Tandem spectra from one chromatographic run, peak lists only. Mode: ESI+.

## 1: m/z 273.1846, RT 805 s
179.9655 4; 227.0817 100; 244.9735 18; 255.0479 17

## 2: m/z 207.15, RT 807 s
71.9196 16; 80.9493 6; 82.9142 4; 93.0382 3; 94.9805 4; 97.0738 4; 101.0192 7; 106.9461 6; 118.9940 13; 121.0259 7; 122.8893 22; 129.0748 9; 132.9463 58; 135.0030 5; 136.9857 7; 144.8996 19; 146.9974 26; 149.0658 15; 151.0466 62; 161.1486 20; 162.9998 7; 165.0407 33; 171.0620 3; 174.8972 17; 179.0939 15; 189.0417 100; 191.8280 9

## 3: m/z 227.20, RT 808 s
90.8973 4; 108.9819 11; 110.9921 5; 123.0022 6; 127.1374 4; 138.9810 4; 142.9927 3; 149.0622 4; 152.8431 5; 156.8881 100; 158.8432 37; 166.9674 4; 168.9683 4; 170.1390 6; 170.9010 24; 177.0363 3; 181.0499 13; 183.0411 7; 184.1152 7; 185.1402 22; 190.9787 6; 194.8595 26; 199.0564 12; 209.0121 86; 209.9266 8; 212.1320 8

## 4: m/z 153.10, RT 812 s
58.9194 9; 69.9477 5; 82.9508 5; 83.9273 35; 95.0556 76; 96.9960 24; 106.9847 11; 108.9826 59; 110.9980 16; 120.9007 100; 125.0051 21; 135.0016 47; 135.9806 7; 138.9750 15

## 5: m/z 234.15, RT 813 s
104.9691 4; 109.0129 4; 113.9898 4; 119.0296 4; 119.8546 6; 130.1096 4; 136.0855 5; 146.0693 13; 147.9035 17; 157.9734 4; 159.8796 13; 164.0724 6; 174.1177 4; 175.1185 9; 176.0150 16; 177.9876 5; 187.9953 24; 189.1416 3; 190.1539 6; 191.0011 9; 192.1129 52; 201.8775 4; 206.0117 28; 216.1130 41; 216.9363 100

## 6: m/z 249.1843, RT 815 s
175.0123 4; 188.9825 11; 191.0105 4; 192.9410 10; 203.0041 7; 207.0647 4; 213.0307 3; 231.0252 100

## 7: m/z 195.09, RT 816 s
80.9852 7; 88.9437 11; 96.9787 10; 107.1149 3; 108.9968 4; 120.9744 5; 124.9447 8; 127.0793 5; 132.8769 13; 134.8931 11; 136.0809 4; 137.9393 97; 139.0985 11; 148.9274 40; 149.9472 4; 151.1282 8; 152.9312 22; 159.1109 3; 162.8548 41; 167.0569 15; 176.9713 100; 180.0878 4

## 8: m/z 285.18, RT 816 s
124.8883 13; 145.1289 6; 157.0688 4; 159.1088 4; 160.9232 19; 171.0367 3; 185.0886 5; 186.9155 12; 189.0206 4; 195.2273 3; 197.1308 6; 201.0433 5; 209.0427 5; 211.0384 4; 214.8640 6; 222.8187 63; 224.9699 23; 229.1480 8; 238.9637 16; 240.2202 4; 241.0837 21; 243.0697 26; 249.1443 11; 250.0782 5; 253.1517 22; 257.0263 20; 267.0152 100; 268.1299 8; 270.0253 4

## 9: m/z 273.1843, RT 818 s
179.9311 6; 211.0565 3; 227.0331 100; 228.8908 4; 236.9904 3; 245.0434 14; 255.0317 32

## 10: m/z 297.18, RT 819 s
209.0603 13; 231.1526 3; 237.1148 7; 250.9762 15; 253.0515 3; 255.0835 8; 261.1186 7; 265.0411 24; 268.9344 6; 278.9567 100; 282.0652 6

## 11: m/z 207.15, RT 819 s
71.8962 11; 80.9499 5; 82.9626 4; 88.8763 16; 92.9852 3; 94.9585 4; 97.0351 3; 104.9355 6; 107.0180 6; 108.9799 5; 119.0134 6; 121.0054 6; 122.9138 37; 129.0370 6; 131.0690 6; 132.9050 51; 135.0899 9; 137.0829 8; 144.9462 18; 146.9739 15; 148.9474 12; 150.8775 60; 160.9886 12; 163.0723 5; 165.0921 17; 171.1194 3; 174.9105 14; 178.9426 7; 188.9544 100; 189.8720 5; 192.0772 6

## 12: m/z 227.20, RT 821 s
84.9866 3; 90.9293 3; 121.1454 7; 123.0399 3; 128.9580 6; 135.0123 4; 139.1270 7; 142.9901 7; 157.0071 40; 158.8315 47; 167.1182 10; 171.0724 22; 180.8122 16; 182.9622 8; 184.1368 7; 185.0900 30; 191.0316 19; 195.0768 56; 198.9924 22; 208.9904 100; 211.8940 3; 221.0102 4

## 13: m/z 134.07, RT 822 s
87.8667 93; 89.0456 100; 98.0000 20; 116.0473 98

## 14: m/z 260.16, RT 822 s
85.9666 17; 98.0200 32; 109.8754 4; 119.1117 22; 120.0035 4; 149.9406 3; 151.8812 4; 154.0129 16; 170.9548 3; 172.9900 11; 174.9719 27; 175.9660 56; 182.9183 7; 185.8349 6; 188.1484 8; 197.0079 25; 201.0566 21; 202.0994 9; 203.0462 10; 204.2561 36; 212.7501 8; 214.2023 30; 218.0521 100; 223.9630 5; 224.9806 4; 227.9030 27; 229.7973 8; 232.0266 34; 242.0502 47; 242.8608 76; 245.0389 11

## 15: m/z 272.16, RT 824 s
85.8930 34; 103.9203 15; 111.8423 7; 119.0715 9; 123.9729 3; 126.0785 5; 144.9881 17; 152.0774 8; 165.9695 30; 171.0569 4; 172.9935 4; 178.9736 100; 187.1050 31; 198.1210 3; 199.0090 25; 212.0747 3; 214.0393 3; 216.0944 8; 230.1085 17; 237.0743 7; 240.2829 4; 244.0302 11; 254.1016 25; 255.0507 22

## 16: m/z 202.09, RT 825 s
123.9675 10; 124.9436 5; 138.0291 5; 141.9605 6; 145.9144 100; 155.9946 4; 159.1430 8; 169.8229 26; 173.9621 11; 183.9175 22; 184.9715 40

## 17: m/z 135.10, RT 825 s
72.9606 6; 79.0000 4; 102.9111 100; 106.9854 33; 119.0409 22

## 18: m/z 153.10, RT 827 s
83.9292 26; 94.9481 25; 97.0524 5; 109.0890 15; 120.8391 100; 125.1347 25; 135.0386 42; 138.9454 6

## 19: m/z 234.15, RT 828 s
95.0858 7; 95.8929 4; 112.9069 17; 113.9245 18; 119.9699 4; 123.0953 4; 145.9882 5; 147.9514 8; 160.0933 6; 162.9644 4; 174.0204 3; 175.0024 5; 176.0017 10; 177.9540 11; 188.0682 13; 190.0135 7; 190.9203 26; 192.0335 100; 198.0641 4; 206.1487 8; 216.0249 47; 216.9537 83

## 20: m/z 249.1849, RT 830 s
175.0536 4; 189.0863 11; 191.0437 3; 192.9691 17; 203.0058 4; 213.0021 3; 231.0521 100

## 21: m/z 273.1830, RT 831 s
85.9054 3; 166.1105 3; 167.1163 5; 174.9980 4; 187.1320 8; 188.0779 10; 191.1479 3; 197.0007 3; 210.9258 3; 213.0035 7; 214.9850 5; 217.0203 8; 227.0206 45; 229.1484 5; 230.9583 7; 237.0313 5; 241.1309 4; 241.9380 4; 243.0616 4; 245.1076 11; 255.0877 100; 256.0741 5

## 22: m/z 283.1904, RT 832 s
124.8928 16; 146.8468 3; 149.0438 8; 150.9606 6; 157.0285 4; 159.0886 7; 160.8073 17; 162.9902 5; 173.1806 4; 183.0761 3; 185.0215 5; 186.9174 19; 189.0031 5; 191.1279 3; 199.0016 4; 203.1419 3; 214.8543 3; 221.0302 5; 222.9343 66; 225.0657 18; 227.2460 4; 228.9372 8; 235.1203 4; 239.0006 29; 241.1339 5; 243.2076 8; 249.2208 5; 252.9567 25; 255.1223 3; 256.2399 4; 257.0607 17; 267.0597 100; 268.0938 10

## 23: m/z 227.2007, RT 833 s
124.9953 4; 129.1376 3; 142.9799 5; 146.8934 4; 156.9003 13; 158.8050 38; 166.9351 7; 169.9275 6; 170.8373 9; 181.0036 15; 185.0618 16; 191.0974 11; 194.9776 22; 199.0597 12; 209.0386 100

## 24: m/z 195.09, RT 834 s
89.0165 10; 94.9703 3; 107.0581 6; 132.9831 14; 135.0588 9; 135.9375 5; 137.0574 8; 138.0540 73; 138.9156 6; 148.9421 20; 151.9985 4; 152.8182 8; 159.0212 4; 162.8723 39; 164.9495 5; 166.9853 19; 176.9699 100

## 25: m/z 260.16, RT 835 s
81.0056 3; 85.8988 21; 97.9106 39; 119.0085 66; 139.9978 3; 154.0968 9; 156.8640 6; 176.0209 11; 186.9973 5; 190.0854 6; 196.9381 18; 200.0816 3; 200.9200 5; 202.0892 5; 202.9142 3; 204.0983 26; 214.1513 8; 216.9140 4; 217.9655 17; 224.2427 5; 228.0835 15; 229.9886 4; 232.1584 13; 242.0478 100; 243.0102 31

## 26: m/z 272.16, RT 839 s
85.8678 69; 90.9751 9; 97.9648 17; 99.9173 6; 116.9357 6; 118.9199 25; 119.8790 15; 126.1197 9; 127.9745 4; 140.0374 4; 144.9688 8; 146.0157 4; 147.0554 5; 152.1593 5; 154.0954 6; 166.0040 68; 171.0722 7; 178.9507 28; 187.0216 100; 188.8362 4; 193.9495 13; 198.8589 42; 204.0518 4; 212.0181 6; 214.1650 9; 215.0093 10; 216.1498 8; 226.0153 11; 228.1210 7; 230.1736 13; 237.0663 5; 240.1797 8; 244.1608 9; 253.9894 64; 255.2045 11; 257.0599 4

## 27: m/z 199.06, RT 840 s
71.8799 18; 97.0078 11; 99.9481 4; 108.9604 6; 111.1274 3; 116.9700 5; 124.9371 40; 125.9366 100; 129.0970 5; 131.0818 3; 135.0104 18; 139.1115 11; 141.0136 8; 142.9010 38; 155.0381 8; 157.0430 41; 163.0064 16; 167.0282 31; 169.1623 3; 170.9287 16; 180.9270 70; 182.0122 12

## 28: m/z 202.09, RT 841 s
85.0715 12; 97.9023 9; 101.8996 6; 124.0291 20; 126.0327 8; 131.9752 28; 137.0643 9; 137.9962 6; 138.9319 8; 142.0090 9; 143.0878 11; 156.0212 9; 158.8607 8; 159.8357 7; 166.0335 5; 169.7878 85; 173.8783 31; 184.1566 54; 184.9213 100

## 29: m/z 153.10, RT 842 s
58.9167 6; 95.0885 64; 98.9461 18; 108.8903 19; 111.0490 42; 135.1570 100; 136.1278 11

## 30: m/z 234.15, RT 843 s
94.9794 9; 104.9730 4; 106.9638 3; 113.0141 11; 113.8953 6; 119.0510 6; 121.0119 7; 134.8877 6; 145.9992 7; 147.9809 16; 159.9849 8; 162.9837 32; 174.0820 3; 175.0173 8; 176.0315 18; 178.0883 11; 181.0616 23; 188.0518 11; 190.9791 14; 192.0155 69; 192.9563 4; 198.0965 28; 206.0007 8; 216.0155 37; 216.9857 100

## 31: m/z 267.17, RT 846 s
121.0522 4; 135.1304 4; 147.1225 4; 154.8117 53; 160.9366 3; 175.0591 5; 177.0963 3; 181.9823 4; 183.0187 15; 190.9629 5; 193.0975 3; 197.1105 4; 207.0093 4; 209.0177 5; 210.1960 3; 210.8617 100; 217.0867 17; 220.9413 5; 224.9766 4; 231.0669 5; 234.8589 17; 239.1513 5; 249.0506 59; 250.0799 5

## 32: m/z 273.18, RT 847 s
185.1512 4; 187.0110 3; 188.0633 5; 199.0441 10; 213.0193 6; 217.0464 5; 225.1513 14; 227.1450 20; 229.0169 5; 240.8988 6; 243.0015 5; 245.0563 7; 255.0444 100; 256.0324 6

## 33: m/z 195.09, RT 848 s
88.9151 12; 106.9783 4; 133.0194 11; 135.0329 5; 136.0974 7; 137.8927 46; 148.9516 8; 150.9019 4; 153.0748 4; 162.9519 25; 167.0354 12; 176.9266 100

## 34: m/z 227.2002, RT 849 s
95.0039 5; 97.1365 4; 100.0061 4; 109.0199 4; 120.9594 3; 123.1046 5; 126.9594 5; 129.0788 5; 130.8346 3; 134.9135 7; 149.1892 4; 157.0021 9; 158.8565 52; 163.1568 4; 166.9862 3; 171.0815 23; 181.1075 13; 184.0611 10; 185.0921 30; 191.0985 28; 193.9911 4; 195.0160 27; 199.0442 10; 208.9611 100; 212.0366 5

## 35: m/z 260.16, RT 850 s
85.9456 12; 91.0804 4; 98.0165 29; 117.0412 3; 119.0744 24; 119.9092 4; 121.0166 9; 132.8314 8; 140.9575 3; 147.0725 15; 153.8721 4; 160.0565 11; 175.0891 10; 176.0407 4; 183.0151 4; 187.0096 6; 189.1521 5; 197.0113 15; 200.1156 5; 201.1452 7; 204.0040 22; 214.1015 13; 214.9946 10; 215.8859 5; 218.0826 8; 227.2060 6; 228.2003 26; 230.2511 7; 232.1040 9; 242.0355 54; 242.9812 100; 245.0289 6

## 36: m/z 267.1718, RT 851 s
90.8915 4; 154.9013 39; 155.9424 21; 162.0674 4; 163.9480 7; 183.0926 10; 195.0884 19; 197.1765 5; 210.8543 49; 211.8786 100; 218.2228 4; 223.0656 4; 225.1210 8; 225.9774 22; 239.0943 4; 240.0417 14; 249.9907 28; 250.9216 13

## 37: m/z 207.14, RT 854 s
72.0172 6; 82.9652 3; 88.9377 11; 109.0761 3; 119.0498 8; 120.8885 3; 122.9604 5; 132.9949 39; 136.9998 57; 144.9599 9; 146.9532 12; 149.0203 5; 150.9160 42; 161.0790 7; 165.0349 10; 174.9827 32; 178.9707 3; 188.9972 100; 191.8942 4

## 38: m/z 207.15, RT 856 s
88.8844 18; 108.9365 4; 118.9842 9; 120.9916 3; 123.1047 5; 129.0805 5; 132.9496 51; 136.9052 76; 144.9414 13; 147.0490 13; 148.9302 14; 150.9906 55; 161.1073 6; 163.0344 5; 165.0251 16; 174.8972 41; 178.9568 5; 189.0975 100; 189.9155 4

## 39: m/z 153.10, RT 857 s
83.9623 17; 106.9131 18; 110.0872 10; 120.8930 100; 135.0435 28; 136.0356 4

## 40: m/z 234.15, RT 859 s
113.0899 4; 147.9526 3; 176.0345 5; 178.0164 3; 188.1661 7; 190.9854 8; 192.0385 19; 198.2171 4; 206.0054 9; 216.0564 15; 216.9829 100

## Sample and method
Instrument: LTQ Orbitrap XL
Study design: Non-target screening of polar organic contaminants in Swiss wastewater effluent using high resolution MS/MS.
Preparation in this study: LC-HRMS/MS on LTQ Orbitrap XL, positive electrospray ionization mode.
Material: wastewater effluent
Method: positive mode, LTQ Orbitrap XL
Dataset: Characterising Swiss Wastewater with HR-MS/MS 2014
Tags: Wastewater effluent
